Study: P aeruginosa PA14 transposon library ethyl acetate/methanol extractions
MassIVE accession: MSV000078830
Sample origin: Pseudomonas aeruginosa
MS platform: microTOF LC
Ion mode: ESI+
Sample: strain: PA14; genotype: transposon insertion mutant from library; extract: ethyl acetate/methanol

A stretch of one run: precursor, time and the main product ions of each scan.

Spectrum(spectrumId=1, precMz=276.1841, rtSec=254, msms={146.0671: 117, 159.0669: 122, 161.0703: 87, 173.0865: 125, 175.0652: 722, 188.0712: 95, 189.0879: 107, 273.2089: 473, 274.1893: 999, 276.1834: 110})

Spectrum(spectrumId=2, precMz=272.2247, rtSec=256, msms={159.0720: 877, 160.0759: 161, 168.0853: 98, 172.0798: 635, 173.0874: 183, 184.0797: 770, 185.0860: 544, 186.0948: 163, 198.0943: 82, 270.1909: 999})

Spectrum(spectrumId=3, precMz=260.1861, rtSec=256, msms={129.0564: 62, 146.0626: 104, 147.0721: 92, 174.0603: 63, 175.0655: 999, 176.0683: 152, 186.0569: 191, 188.0736: 111, 189.0795: 86, 258.1805: 248})

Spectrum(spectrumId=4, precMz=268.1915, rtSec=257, msms={158.0680: 36, 159.0700: 295, 168.0847: 189, 172.0788: 163, 184.0795: 999, 185.0885: 459, 186.0947: 169, 198.0947: 67})

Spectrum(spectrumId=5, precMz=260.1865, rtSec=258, msms={147.0708: 108, 159.0728: 115, 172.0805: 113, 175.0662: 838, 176.0706: 107, 186.0587: 999, 187.0594: 207, 188.0751: 295, 200.0778: 180, 258.1564: 276})

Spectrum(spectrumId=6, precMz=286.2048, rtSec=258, msms={159.0703: 507, 172.0816: 385, 175.0654: 978, 176.0729: 443, 183.0676: 342, 184.0769: 428, 186.0892: 592, 188.0766: 421, 198.0886: 614, 284.2018: 999})

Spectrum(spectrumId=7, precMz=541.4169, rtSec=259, msms={172.0805: 33, 185.0879: 38, 269.0448: 39, 270.1892: 999, 271.1877: 220, 272.2038: 819, 272.2958: 40, 273.2064: 141, 282.9372: 31})

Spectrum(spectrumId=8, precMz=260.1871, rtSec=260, msms={146.0646: 213, 147.0690: 282, 172.0804: 125, 174.0658: 134, 175.0654: 999, 176.0758: 176, 186.0565: 857, 188.0722: 219, 189.0828: 125, 258.1573: 304})

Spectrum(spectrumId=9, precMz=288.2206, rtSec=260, msms={146.0669: 177, 159.0685: 440, 162.0577: 281, 172.0763: 191, 175.0649: 610, 184.0809: 187, 186.0845: 392, 188.0734: 402, 198.0929: 243, 286.1818: 999})

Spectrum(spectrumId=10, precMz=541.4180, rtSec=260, msms={185.0941: 35, 270.1909: 999, 271.1869: 244, 272.2035: 978, 273.2047: 159})

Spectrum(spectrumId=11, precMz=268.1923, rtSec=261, msms={159.0710: 189, 160.0776: 31, 168.0837: 125, 172.0793: 148, 184.0795: 999, 185.0870: 483, 186.0952: 100, 198.0946: 65})

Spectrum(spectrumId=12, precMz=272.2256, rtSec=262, msms={159.0717: 999, 160.0766: 105, 168.0844: 106, 172.0786: 578, 173.0834: 82, 184.0796: 720, 185.0850: 362, 186.0917: 209, 198.0939: 73, 270.1893: 995})

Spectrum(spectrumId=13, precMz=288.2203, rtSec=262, msms={147.0724: 467, 159.0715: 895, 162.0567: 348, 172.0782: 383, 175.0674: 999, 184.0849: 433, 186.0921: 343, 188.0768: 547, 212.1165: 333, 286.1776: 706})

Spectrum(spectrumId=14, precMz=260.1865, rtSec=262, msms={146.0630: 193, 147.0678: 322, 161.0504: 149, 175.0656: 999, 176.0701: 220, 186.0593: 417, 188.0721: 629, 214.0811: 118, 232.1778: 169, 258.1524: 220})

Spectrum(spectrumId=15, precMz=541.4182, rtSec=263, msms={120.0375: 32, 195.0770: 37, 270.1898: 759, 271.1896: 399, 272.2049: 999, 273.2025: 197, 274.2186: 31})

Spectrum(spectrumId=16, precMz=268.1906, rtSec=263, msms={158.0636: 41, 159.0706: 404, 160.0769: 54, 168.0848: 128, 172.0796: 258, 184.0796: 999, 185.0860: 491, 186.0946: 78, 198.0915: 153, 200.1142: 41})

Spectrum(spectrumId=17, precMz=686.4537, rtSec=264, msms={269.9450: 43, 270.0740: 30, 270.1893: 999, 271.1871: 195, 272.2038: 642, 273.2084: 92, 274.2072: 58, 437.1931: 51})

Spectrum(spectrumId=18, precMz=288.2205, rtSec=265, msms={159.0702: 650, 162.0591: 284, 172.0843: 173, 175.0634: 594, 176.0683: 203, 184.0784: 458, 186.0642: 335, 188.0755: 239, 198.0936: 366, 286.1875: 999})

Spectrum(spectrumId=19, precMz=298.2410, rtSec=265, msms={146.0632: 241, 155.0805: 268, 159.0682: 999, 169.0507: 296, 172.0785: 999, 173.0879: 435, 196.0845: 277, 200.1037: 231, 262.1065: 203, 296.2084: 333})

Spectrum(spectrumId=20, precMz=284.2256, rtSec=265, msms={146.0621: 241, 159.0707: 387, 162.0573: 291, 172.0789: 247, 175.0678: 259, 184.0775: 509, 185.0861: 303, 186.0585: 384, 198.0921: 999, 282.1850: 187})

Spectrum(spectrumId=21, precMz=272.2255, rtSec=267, msms={159.0719: 868, 160.0751: 116, 168.0823: 96, 172.0794: 566, 173.0837: 107, 184.0796: 799, 185.0861: 596, 186.0909: 173, 198.0965: 59, 270.1906: 999})

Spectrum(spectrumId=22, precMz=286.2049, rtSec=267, msms={159.0731: 913, 160.0759: 404, 162.0564: 386, 172.0819: 523, 175.0667: 757, 184.0813: 927, 185.0871: 321, 198.0947: 711, 226.1271: 281, 284.2073: 999})

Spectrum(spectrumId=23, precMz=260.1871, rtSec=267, msms={105.0546: 174, 147.0687: 379, 166.0396: 199, 175.0699: 999, 186.0588: 465, 188.0728: 255, 189.0770: 341, 200.0771: 168, 218.0451: 255, 234.8572: 161})

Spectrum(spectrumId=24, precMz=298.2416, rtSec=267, msms={146.0635: 122, 156.1224: 171, 158.0558: 129, 159.0703: 999, 160.0736: 289, 172.0815: 787, 173.0793: 258, 199.1114: 133, 210.0994: 236, 296.2106: 228})

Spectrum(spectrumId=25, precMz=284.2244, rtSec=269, msms={146.0584: 184, 159.0713: 999, 160.0756: 233, 172.0775: 338, 175.0675: 204, 184.0845: 279, 186.0620: 335, 198.0965: 345, 199.1034: 375, 212.1126: 223})

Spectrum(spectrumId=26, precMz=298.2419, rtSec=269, msms={120.0477: 152, 155.0808: 130, 159.0696: 999, 160.0786: 191, 172.0791: 799, 173.0896: 287, 198.0894: 239, 210.0963: 282, 212.1117: 261, 296.2040: 230})

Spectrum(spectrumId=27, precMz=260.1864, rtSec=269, msms={146.0665: 146, 147.0638: 229, 158.0637: 242, 172.0811: 165, 174.0602: 204, 175.0652: 999, 176.0708: 293, 186.0588: 159, 242.1415: 159, 258.1522: 382})

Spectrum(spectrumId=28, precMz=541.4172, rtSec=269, msms={270.1897: 999, 271.1939: 229, 272.2058: 494, 273.2079: 71})

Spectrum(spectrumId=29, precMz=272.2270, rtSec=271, msms={158.0641: 33, 159.0732: 999, 160.0757: 120, 172.0806: 611, 173.0854: 118, 184.0799: 278, 185.0864: 139, 186.0933: 103, 270.1911: 278})

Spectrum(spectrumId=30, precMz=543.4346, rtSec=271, msms={270.1905: 217, 271.1935: 41, 272.2055: 999, 273.2084: 142})

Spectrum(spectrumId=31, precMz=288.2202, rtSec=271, msms={146.0680: 204, 159.0688: 713, 162.0635: 262, 172.0800: 408, 174.0518: 251, 175.0675: 999, 176.0713: 396, 186.0617: 560, 188.0728: 544, 286.1951: 960})

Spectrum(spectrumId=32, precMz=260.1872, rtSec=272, msms={133.0477: 128, 147.0744: 192, 157.0477: 237, 175.0687: 999, 176.0694: 192, 188.0640: 147, 189.0794: 154, 258.1490: 186})

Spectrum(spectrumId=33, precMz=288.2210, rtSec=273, msms={159.0695: 999, 160.0800: 93, 162.0581: 392, 172.0816: 220, 175.0667: 712, 176.0736: 101, 186.0851: 289, 188.0750: 248, 270.1867: 78, 286.1861: 275})

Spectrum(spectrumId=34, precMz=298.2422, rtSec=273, msms={159.0736: 634, 160.0711: 176, 172.0785: 999, 173.0855: 178, 174.0938: 141, 196.0848: 113, 198.0944: 176, 210.0914: 154, 224.1105: 128, 296.2071: 363})

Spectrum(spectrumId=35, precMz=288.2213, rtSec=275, msms={158.0648: 179, 159.0718: 999, 160.0746: 147, 162.0589: 253, 172.0804: 149, 175.0689: 578, 176.0747: 221, 186.0854: 406, 188.0757: 288, 286.1945: 434})

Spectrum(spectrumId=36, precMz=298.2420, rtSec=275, msms={145.0577: 151, 159.0715: 862, 160.0754: 151, 172.0784: 999, 173.0857: 232, 183.0712: 170, 184.0817: 225, 198.0935: 173, 210.0974: 242, 296.2079: 318})

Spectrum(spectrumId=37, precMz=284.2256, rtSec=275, msms={146.0609: 163, 159.0721: 608, 172.0836: 425, 174.0546: 139, 175.0674: 452, 184.0769: 513, 185.0874: 707, 186.0610: 999, 188.0830: 275, 197.0663: 112})

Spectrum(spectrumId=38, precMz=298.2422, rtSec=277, msms={159.0717: 999, 160.0759: 208, 172.0798: 837, 173.0844: 322, 184.0788: 261, 186.0940: 115, 197.0946: 141, 198.0981: 309, 210.1002: 267, 296.2075: 476})

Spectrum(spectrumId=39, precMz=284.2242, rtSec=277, msms={146.0650: 524, 159.0687: 469, 172.0783: 328, 174.0571: 131, 175.0638: 999, 184.0768: 296, 185.0880: 275, 186.0601: 936, 189.0813: 150, 198.0981: 181})

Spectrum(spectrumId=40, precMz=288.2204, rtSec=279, msms={146.0615: 206, 147.0728: 162, 159.0716: 156, 174.0589: 179, 175.0654: 999, 176.0722: 138, 186.0562: 435, 188.0741: 434, 189.0849: 153, 286.2022: 410})

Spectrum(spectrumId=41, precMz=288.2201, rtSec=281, msms={146.0627: 294, 147.0716: 214, 159.0697: 158, 172.0819: 122, 175.0655: 999, 186.0574: 552, 188.0723: 261, 189.0789: 113, 202.0914: 159, 286.1921: 574})

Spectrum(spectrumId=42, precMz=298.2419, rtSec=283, msms={159.0707: 999, 160.0741: 204, 172.0789: 866, 173.0872: 258, 184.0774: 73, 185.0830: 114, 186.0939: 90, 210.0954: 81, 212.1100: 64, 296.2024: 300})

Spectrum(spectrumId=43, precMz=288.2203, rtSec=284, msms={146.0629: 118, 147.0698: 182, 159.0699: 135, 160.0734: 120, 175.0663: 932, 176.0712: 196, 186.0573: 804, 188.0735: 462, 202.0926: 191, 286.1939: 999})

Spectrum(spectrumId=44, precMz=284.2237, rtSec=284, msms={146.0633: 134, 159.0728: 401, 172.0838: 161, 173.0858: 163, 175.0672: 269, 184.0775: 412, 185.0869: 426, 186.0610: 999, 188.0722: 153, 201.0715: 112})

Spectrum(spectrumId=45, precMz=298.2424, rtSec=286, msms={158.0613: 72, 159.0708: 762, 160.0745: 153, 172.0791: 999, 173.0829: 130, 174.0865: 70, 184.0797: 96, 185.0874: 119, 186.0926: 102, 296.2056: 213})

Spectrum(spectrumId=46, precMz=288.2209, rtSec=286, msms={146.0647: 115, 147.0710: 192, 174.0589: 82, 175.0660: 999, 176.0713: 173, 186.0581: 385, 188.0741: 306, 189.0797: 95, 202.0865: 77, 286.1945: 380})

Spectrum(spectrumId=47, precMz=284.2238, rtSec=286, msms={146.0623: 146, 147.0664: 92, 159.0709: 136, 160.0720: 142, 174.0561: 92, 175.0636: 594, 184.0789: 213, 186.0577: 999, 188.0733: 170, 202.0903: 159})

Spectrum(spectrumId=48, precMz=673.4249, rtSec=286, msms={201.1239: 129, 211.1335: 313, 227.0205: 119, 287.2214: 97, 315.1046: 668, 316.1137: 136, 381.2646: 999, 382.2572: 212, 503.2424: 298, 527.3181: 277})

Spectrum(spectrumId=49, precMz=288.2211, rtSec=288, msms={146.0668: 148, 147.0709: 172, 159.0707: 127, 172.0775: 82, 175.0676: 999, 176.0710: 131, 186.0583: 337, 188.0736: 305, 189.0843: 72, 286.1995: 284})

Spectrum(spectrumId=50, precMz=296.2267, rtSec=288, msms={159.0712: 629, 160.0728: 238, 172.0777: 999, 183.0772: 300, 184.0780: 427, 185.0862: 202, 196.0821: 376, 210.0940: 937, 211.1009: 223, 224.1117: 202})

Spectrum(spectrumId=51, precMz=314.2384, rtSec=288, msms={144.0494: 265, 159.0696: 921, 160.0752: 722, 172.0819: 999, 174.0722: 385, 175.0642: 680, 189.0801: 319, 200.0806: 259, 216.1076: 313, 312.2309: 782})

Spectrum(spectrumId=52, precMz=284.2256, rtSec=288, msms={159.0692: 303, 172.0813: 254, 174.0566: 107, 175.0637: 271, 176.0731: 112, 184.0773: 325, 185.0859: 227, 186.0586: 999, 188.0726: 252, 202.0955: 117})

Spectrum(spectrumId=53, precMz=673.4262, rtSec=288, msms={211.1311: 240, 229.0710: 112, 297.1583: 118, 315.1116: 738, 357.1904: 203, 381.2622: 999, 382.2734: 188, 499.4426: 134, 527.3362: 264, 528.3195: 128})

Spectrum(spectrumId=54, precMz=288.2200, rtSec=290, msms={146.0661: 130, 147.0696: 188, 159.0702: 114, 175.0668: 999, 176.0739: 121, 186.0600: 824, 187.0626: 187, 188.0733: 334, 202.0903: 120, 286.1876: 892})

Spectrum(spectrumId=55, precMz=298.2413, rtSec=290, msms={145.0638: 86, 159.0686: 999, 160.0791: 308, 172.0805: 731, 173.0868: 234, 184.0811: 714, 185.0827: 274, 210.0940: 245, 211.1046: 97, 296.2075: 254})

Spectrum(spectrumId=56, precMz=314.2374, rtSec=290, msms={115.0282: 382, 159.0717: 598, 160.0785: 421, 172.0773: 451, 175.0625: 480, 176.0722: 372, 186.0937: 647, 188.0746: 960, 228.1365: 362, 312.2332: 999})

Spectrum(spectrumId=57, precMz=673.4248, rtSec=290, msms={169.0428: 171, 211.1356: 333, 294.9871: 201, 315.1122: 661, 333.1178: 226, 381.2688: 999, 382.2813: 201, 503.2468: 354, 504.2386: 201, 527.3195: 397})

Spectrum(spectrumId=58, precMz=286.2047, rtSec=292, msms={146.0633: 134, 175.0662: 547, 176.0724: 71, 186.0603: 999, 187.0599: 129, 188.0754: 271, 189.0791: 53, 200.0755: 83, 201.0807: 124, 202.0871: 87})

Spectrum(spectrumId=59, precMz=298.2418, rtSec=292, msms={133.0549: 126, 159.0719: 999, 160.0766: 182, 168.0825: 224, 172.0784: 850, 173.0824: 136, 184.0797: 778, 185.0877: 477, 186.0945: 451, 296.2000: 392})

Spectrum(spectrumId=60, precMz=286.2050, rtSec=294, msms={146.0645: 121, 174.0627: 65, 175.0662: 309, 176.0698: 57, 186.0594: 999, 187.0629: 120, 188.0703: 141, 200.0786: 79, 202.0897: 49, 214.0925: 45})
